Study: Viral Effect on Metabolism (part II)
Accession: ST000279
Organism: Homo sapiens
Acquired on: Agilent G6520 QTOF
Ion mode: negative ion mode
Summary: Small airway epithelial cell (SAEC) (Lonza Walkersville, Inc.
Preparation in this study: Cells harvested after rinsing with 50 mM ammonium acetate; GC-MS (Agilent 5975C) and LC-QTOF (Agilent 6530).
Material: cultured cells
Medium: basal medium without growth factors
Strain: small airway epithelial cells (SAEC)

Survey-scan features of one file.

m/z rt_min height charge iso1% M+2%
696.363 3.64 1.4e3 - - -
483.131 3.65 2.4e3 - - -
101.024 3.65 2.1e3 - - -
165.021 3.65 1.1e3 - - -
143.034 3.67 1.8e3 - - -
287.100 3.67 1.6e3 - - -
881.514 3.67 1.4e3 - - -
528.160 3.67 1.3e3 - - -
132.013 3.67 1.2e3 - - -
845.551 3.69 3.0e3 1 54 105
626.381 3.69 2.8e3 1 36 -
477.322 3.69 1.9e3 - - -
647.360 3.69 1.3e3 - - -
875.567 3.69 1.1e3 - - -
303.232 3.70 2.1e3 - - -
356.222 3.70 2.0e3 - - -
530.164 3.70 1.6e3 - - -
257.045 3.70 1.2e3 - - -
388.120 3.70 1.0e3 - - -
181.068 3.72 1.6e3 - - -
508.296 3.72 1.4e3 - - -
822.555 3.72 1.2e3 1 44 -
363.246 3.72 1.2e3 - - -
849.559 3.74 1.3e3 - - -
419.242 3.74 1.1e3 - - -
387.113 3.74 1.1e3 - - -
145.032 3.74 1.1e3 - - -
170.080 3.75 1.7e3 - - -
368.108 3.75 1.2e3 - - -
413.126 3.75 1.1e3 - - -
821.546 3.77 3.0e3 1 46 -
161.045 3.77 2.4e3 - - -
819.534 3.77 2.3e3 1 50 -
836.298 3.77 2.3e3 - - -
855.499 3.77 1.4e3 1 51 -
623.362 3.77 1.3e3 1 51 -
339.202 3.77 1.2e3 - - -
461.302 3.79 1.2e3 - - -
183.016 3.79 1.1e3 - - -
212.087 3.80 2.6e3 - - -
180.993 3.80 2.2e3 - - -
71.014 3.80 2.1e3 - - -
726.372 3.82 2.7e3 1 63 -
180.991 3.82 2.0e3 - - -
435.292 3.82 1.7e3 - - -
435.296 3.84 2.2e3 1 30 -
311.164 3.84 2.1e3 - - -
135.971 3.84 1.4e3 - - -
174.059 3.84 1.3e3 - - -
167.056 3.84 1.2e3 - - -
125.010 3.84 1.1e3 - - -
121.030 3.85 2.7e3 - - -
793.518 3.85 2.5e3 1 55 -
339.206 3.85 1.4e3 - - -
275.107 3.85 1.3e3 - - -
363.252 3.85 1.1e3 - - -
356.175 3.87 2.9e3 - - -
267.231 3.87 2.5e3 1 29 -
347.010 3.87 1.1e3 - - -
253.019 3.89 2.3e3 - - -
499.144 3.89 1.3e3 - - -
540.178 3.89 1.2e3 - - -
201.037 3.89 1.2e3 - - -
561.164 3.90 1.8e3 1 50 -
248.054 3.90 1.1e3 - - -
502.149 3.92 2.2e3 - - -
297.142 3.92 2.1e3 - - -
482.320 3.92 2.0e3 - - -
261.057 3.92 1.8e3 - - -
518.130 3.92 1.6e3 - - -
315.251 3.92 1.4e3 - - -
781.477 3.92 1.4e3 1 47 -
447.275 3.92 1.4e3 - - -
394.295 3.92 1.2e3 - - -
611.264 3.92 1.1e3 - - -
295.226 3.92 1.1e3 - - -
468.305 3.94 1.2e3 - - -
538.305 3.94 1.1e3 - - -
239.087 3.97 2.4e3 - - -
779.472 3.97 2.3e3 1 51 -
356.183 3.97 2.2e3 - - -
141.026 3.97 1.5e3 - - -
181.002 3.97 1.3e3 - - -
503.167 3.97 1.3e3 - - -
202.064 3.99 2.1e3 - - -
360.249 3.99 1.8e3 - - -
170.091 3.99 1.3e3 - - -
318.134 3.99 1.0e3 - - -
518.138 4.00 2.3e3 - - -
250.029 4.00 1.7e3 - - -
533.292 4.00 1.6e3 - - -
61.997 4.00 1.4e3 - - -
313.244 4.00 1.2e3 - - -
120.028 4.00 1.1e3 - - -
239.132 4.00 1.1e3 - - -
157.133 4.02 3.1e3 - - -
253.031 4.02 2.9e3 - - -
286.113 4.02 2.9e3 - - -
225.090 4.02 2.5e3 - - -
271.237 4.02 1.5e3 - - -
261.067 4.02 1.4e3 - - -
295.240 4.02 1.2e3 - - -
355.165 4.02 1.2e3 - - -
358.171 4.02 1.1e3 - - -
201.048 4.02 1.0e3 - - -
161.055 4.04 2.6e3 - - -
272.117 4.04 1.8e3 - - -
101.033 4.04 1.7e3 - - -
499.153 4.04 1.6e3 - - -
274.066 4.04 1.4e3 - - -
136.946 4.04 1.3e3 - - -
345.108 4.05 1.1e3 - - -
851.407 4.07 1.8e3 1 47 -
285.272 4.07 1.5e3 - - -
290.037 4.09 2.0e3 - - -
507.277 4.09 1.7e3 1 43 -
511.296 4.09 1.4e3 - - -
481.313 4.09 1.2e3 - - -
215.034 4.10 2.4e3 - - -
272.108 4.10 2.0e3 - - -
273.104 4.10 1.5e3 - - -
239.124 4.10 1.4e3 - - -
125.011 4.10 1.3e3 - - -
201.035 4.10 1.2e3 - - -
498.151 4.10 1.1e3 - - -
406.111 4.12 2.2e3 - - -
212.065 4.12 2.1e3 - - -
365.106 4.12 1.9e3 - - -
70.067 4.12 1.5e3 - - -
271.221 4.12 1.3e3 - - -
579.206 4.12 1.3e3 - - -
433.293 4.12 1.0e3 - - -
194.058 4.14 1.7e3 - - -
351.092 4.14 1.4e3 - - -
330.077 4.14 1.1e3 - - -
295.126 4.15 2.3e3 - - -
507.270 4.15 2.0e3 1 35 -
420.135 4.15 1.3e3 - - -
483.272 4.17 2.9e3 - - -
518.131 4.17 2.7e3 - - -
346.129 4.17 2.5e3 - - -
174.050 4.17 1.7e3 - - -
635.202 4.17 1.5e3 1 39 -
562.167 4.17 1.2e3 - - -
195.047 4.17 1.0e3 - - -
315.254 4.19 2.5e3 - - -
373.173 4.19 1.5e3 - - -
330.143 4.20 3.0e3 - - -
337.242 4.20 2.4e3 1 27 -
497.145 4.20 1.9e3 - - -
262.074 4.20 1.8e3 - - -
423.108 4.20 1.6e3 - - -
230.989 4.20 1.6e3 - - -
325.184 4.20 1.5e3 - - -
311.217 4.20 1.4e3 - - -
279.214 4.22 1.3e3 - - -
213.185 4.24 2.5e3 - - -
243.063 4.24 2.2e3 - - -
355.151 4.24 1.5e3 - - -
413.116 4.24 1.1e3 - - -
620.234 4.24 1.1e3 - - -
132.996 4.25 1.6e3 - - -
250.020 4.25 1.4e3 - - -
271.029 4.25 1.2e3 - - -
115.076 4.27 1.6e3 - - -
285.268 4.27 1.0e3 - - -
282.253 4.27 1.0e3 - - -
516.147 4.29 2.0e3 - - -
132.999 4.29 1.4e3 - - -
116.964 4.29 1.1e3 - - -
403.132 4.30 1.4e3 - - -
562.169 4.30 1.4e3 1 42 -
373.168 4.30 1.3e3 - - -
214.049 4.30 1.3e3 - - -
599.250 4.30 1.1e3 - - -
498.144 4.30 1.1e3 - - -
237.091 4.30 1.0e3 - - -
619.229 4.32 2.5e3 - - -
473.183 4.32 1.2e3 - - -
614.226 4.32 1.1e3 - - -
293.179 4.34 2.2e3 - - -
881.023 4.34 1.4e3 - - -
250.017 4.34 1.3e3 - - -
532.121 4.34 1.3e3 - - -
334.142 4.34 1.1e3 - - -
258.159 4.34 1.0e3 - - -
561.165 4.35 3.0e3 - - -
355.155 4.35 1.6e3 - - -
394.192 4.35 1.6e3 - - -
270.219 4.35 1.3e3 - - -
540.170 4.37 1.5e3 - - -
257.235 4.37 1.2e3 - - -
152.037 4.37 1.2e3 - - -
439.319 4.37 1.1e3 - - -
161.045 4.39 2.4e3 - - -
220.065 4.39 2.3e3 - - -
291.101 4.39 1.9e3 - - -
420.139 4.39 1.4e3 - - -
410.186 4.39 1.3e3 - - -
844.267 4.40 3.1e3 1 40 -
257.174 4.40 2.8e3 - - -
860.241 4.40 1.8e3 - - -
318.126 4.40 1.2e3 - - -
417.034 4.40 1.0e3 - - -
295.227 4.42 2.1e3 - - -
125.013 4.42 1.1e3 - - -
337.235 4.44 2.1e3 - - -
503.158 4.44 1.5e3 - - -
605.997 4.44 1.1e3 - - -
195.050 4.44 1.1e3 - - -
313.235 4.44 1.0e3 - - -
285.261 4.45 1.1e3 - - -
272.105 4.47 1.3e3 - - -
354.854 4.47 1.1e3 - - -
115.072 4.49 1.9e3 - - -
840.262 4.49 1.1e3 - - -
150.043 4.50 2.2e3 - - -
357.149 4.50 1.5e3 - - -
352.856 4.50 1.1e3 - - -
311.167 4.52 1.7e3 - - -
427.319 4.52 1.3e3 - - -
523.059 4.52 1.1e3 - - -
235.181 4.54 2.7e3 - - -
287.100 4.54 1.3e3 - - -
363.258 4.55 1.1e3 - - -
386.818 4.55 1.0e3 - - -
271.227 4.57 2.9e3 - - -
121.029 4.57 2.2e3 - - -
540.181 4.59 1.9e3 - - -
180.060 4.60 2.2e3 - - -
757.157 4.60 2.1e3 1 42 -
101.024 4.60 2.0e3 - - -
1070.309 4.60 1.9e3 1 49 -
492.158 4.60 1.3e3 - - -
143.033 4.60 1.2e3 - - -
1085.279 4.62 3.1e3 1 43 -
483.132 4.62 2.1e3 - - -
383.064 4.62 1.6e3 - - -
194.058 4.62 1.3e3 - - -
1107.264 4.62 1.0e3 - - -
113.024 4.64 3.0e3 - - -
1047.323 4.64 1.5e3 - - -
1033.328 4.64 1.4e3 1 51 -
165.022 4.64 1.2e3 - - -
691.210 4.65 2.8e3 - - -
1063.296 4.65 2.6e3 1 45 23
71.014 4.65 1.7e3 - - -
387.114 4.65 1.7e3 - - -
212.071 4.65 1.1e3 - - -
344.981 4.65 1.1e3 - - -
237.088 4.65 1.1e3 - - -
365.264 4.67 1.6e3 - - -
820.269 4.67 1.6e3 1 53 -
759.150 4.67 1.6e3 - - -
763.164 4.67 1.3e3 - - -
388.118 4.67 1.2e3 - - -
499.144 4.69 2.2e3 - - -
461.042 4.69 1.6e3 - - -
365.104 4.70 2.1e3 - - -
478.153 4.70 2.1e3 - - -
415.040 4.70 1.6e3 - - -
172.144 4.70 1.4e3 - - -
607.265 4.70 1.1e3 - - -
230.121 4.70 1.1e3 - - -
572.238 4.70 1.0e3 - - -
129.091 4.72 1.5e3 - - -
439.074 4.74 1.7e3 - - -
125.009 4.74 1.2e3 - - -
539.140 4.75 2.2e3 - - -
293.177 4.75 1.2e3 - - -
269.247 4.77 1.5e3 - - -
254.128 4.79 3.1e3 - - -
315.253 4.79 1.5e3 - - -
417.035 4.79 1.2e3 - - -
154.049 4.79 1.1e3 - - -
201.036 4.80 1.9e3 - - -
421.046 4.80 1.1e3 - - -
215.035 4.84 2.1e3 - - -
291.100 4.85 1.7e3 - - -
326.126 4.85 1.3e3 - - -
196.059 4.85 1.1e3 - - -
115.065 4.87 2.8e3 - - -
316.115 4.87 1.9e3 - - -
286.048 4.87 1.0e3 - - -
340.142 4.89 1.3e3 - - -
480.970 4.89 1.3e3 - - -
216.106 4.89 1.3e3 - - -
457.182 4.89 1.1e3 - - -
594.962 4.90 2.1e3 - - -
234.048 4.90 1.8e3 - - -
334.144 4.90 1.7e3 - - -
894.944 4.90 1.6e3 - - -
347.015 4.90 1.2e3 - - -
351.092 4.92 2.0e3 - - -
644.958 4.92 1.9e3 - - -
171.009 4.92 1.7e3 - - -
287.100 4.92 1.4e3 - - -
506.189 4.92 1.1e3 - - -
283.085 4.94 1.6e3 - - -
318.093 4.94 1.4e3 - - -
265.031 4.94 1.2e3 - - -
145.032 4.94 1.2e3 - - -
414.252 4.94 1.1e3 - - -
276.047 4.94 1.1e3 - - -
242.079 4.94 1.1e3 - - -
277.053 4.94 1.1e3 - - -
844.946 4.95 1.9e3 1 23 -
318.142 4.95 1.2e3 - - -
347.009 4.95 1.2e3 - - -
327.014 4.95 1.1e3 - - -
380.975 4.97 2.1e3 - - -
444.971 4.97 1.9e3 - - -
195.043 4.97 1.0e3 - - -
376.140 4.99 1.8e3 - - -
390.154 4.99 1.3e3 - - -
147.045 5.00 2.2e3 - - -
394.974 5.00 2.1e3 - - -
263.044 5.00 2.1e3 - - -
376.144 5.00 1.8e3 - - -
744.952 5.00 1.8e3 - - -
545.198 5.00 1.7e3 - - -
311.168 5.00 1.2e3 - - -
316.061 5.00 1.0e3 - - -
433.292 5.02 1.9e3 - - -
694.955 5.04 1.8e3 - - -
607.381 5.04 1.4e3 - - -
530.966 5.04 1.1e3 - - -
271.025 5.05 1.4e3 - - -
135.971 5.07 1.3e3 - - -
397.136 5.07 1.3e3 - - -
407.276 5.07 1.1e3 - - -
794.949 5.09 2.1e3 - - -
307.017 5.09 1.4e3 - - -
226.073 5.09 1.4e3 - - -
1149.689 5.09 1.4e3 1 72 -
341.029 5.09 1.1e3 - - -
261.055 5.10 2.7e3 - - -
127.050 5.10 1.6e3 - - -
1173.688 5.10 1.0e3 - - -
401.123 5.12 3.0e3 - - -
344.983 5.12 1.6e3 - - -
351.094 5.14 1.8e3 - - -
271.027 5.14 1.6e3 - - -
142.066 5.14 1.5e3 - - -
149.046 5.14 1.2e3 - - -
429.165 5.15 2.9e3 - - -
360.116 5.15 2.2e3 - - -
263.041 5.17 2.3e3 - - -
623.317 5.17 1.4e3 - - -
581.366 5.17 1.4e3 - - -
405.103 5.17 1.2e3 - - -
352.085 5.17 1.1e3 - - -
621.304 5.19 2.3e3 - - -
130.085 5.20 1.6e3 - - -
372.110 5.20 1.6e3 - - -
374.128 5.20 1.5e3 - - -
188.035 5.20 1.2e3 - - -
1167.701 5.22 1.8e3 1 70 47
194.056 5.22 1.5e3 - - -
304.068 5.22 1.2e3 - - -
304.065 5.24 1.3e3 - - -
623.328 5.24 1.1e3 - - -
882.999 5.24 1.1e3 - - -
347.013 5.24 1.0e3 - - -
600.322 5.25 2.2e3 - - -
194.939 5.25 1.5e3 - - -
132.998 5.25 1.4e3 - - -
311.168 5.25 1.3e3 - - -
366.052 5.25 1.1e3 - - -
301.069 5.27 1.4e3 - - -
605.997 5.27 1.2e3 - - -
330.981 5.29 2.5e3 - - -
275.105 5.30 2.4e3 - - -
430.973 5.30 2.1e3 - - -
447.270 5.30 1.3e3 - - -
388.131 5.30 1.2e3 - - -
407.272 5.30 1.0e3 - - -
204.913 5.32 1.4e3 - - -
255.026 5.34 2.4e3 - - -
544.964 5.34 1.8e3 - - -
494.968 5.34 1.8e3 - - -
174.956 5.35 1.3e3 - - -
171.102 5.35 1.1e3 - - -
423.097 5.35 1.1e3 - - -
250.033 5.35 1.1e3 - - -
840.573 5.37 2.6e3 1 52 -
842.589 5.37 2.3e3 - - -
248.050 5.37 1.9e3 - - -
235.000 5.37 1.0e3 - - -
836.540 5.39 1.8e3 - - -
132.936 5.39 1.4e3 - - -
341.024 5.39 1.1e3 - - -
448.263 5.40 1.2e3 - - -
261.126 5.40 1.1e3 - - -
186.974 5.40 1.1e3 - - -
838.556 5.42 2.5e3 - - -
210.918 5.44 1.1e3 - - -
330.981 5.45 3.0e3 - - -
180.991 5.45 2.9e3 - - -
271.021 5.45 1.4e3 - - -
